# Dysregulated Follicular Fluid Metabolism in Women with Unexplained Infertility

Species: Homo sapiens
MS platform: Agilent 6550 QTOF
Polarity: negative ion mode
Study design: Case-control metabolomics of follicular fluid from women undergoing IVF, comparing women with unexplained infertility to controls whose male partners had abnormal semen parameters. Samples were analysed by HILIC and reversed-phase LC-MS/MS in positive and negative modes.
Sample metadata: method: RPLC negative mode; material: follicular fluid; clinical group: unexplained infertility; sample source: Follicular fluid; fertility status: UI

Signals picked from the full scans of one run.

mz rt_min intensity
168.9484 3.37 5.4e2
200.9196 3.37 3.6e2
186.0546 3.39 1.0e3
173.8378 3.39 5.2e2
222.8380 3.39 3.9e2
209.0926 3.40 1.4e3
110.9067 3.40 8.2e2
162.9986 3.40 5.5e2
304.9812 3.40 3.3e2
228.9903 3.42 5.3e2
218.9885 3.42 4.6e2
170.9868 3.44 6.3e2
266.7998 3.44 2.9e2
115.9202 3.45 6.4e2
136.8644 3.45 5.6e2
276.9887 3.45 4.1e2
274.9927 3.45 4.0e2
202.9934 3.45 3.9e2
190.8910 3.45 3.5e2
317.0012 3.45 3.0e2
252.9909 3.45 2.7e2
217.8463 3.47 6.0e2
268.7995 3.47 4.9e2
214.9250 3.47 3.6e2
390.9928 3.47 3.2e2
350.9899 3.47 2.4e2
179.8409 3.51 4.9e2
316.8757 3.51 3.4e2
134.8646 3.52 1.4e3
222.8416 3.52 5.3e2
230.9035 3.52 4.2e2
253.8254 3.54 5.5e2
112.9043 3.54 3.5e2
146.9865 3.54 3.5e2
170.9450 3.54 3.0e2
158.9183 3.56 6.0e2
134.9174 3.57 5.7e2
194.9876 3.57 4.0e2
194.9283 3.57 3.7e2
314.8796 3.59 8.0e2
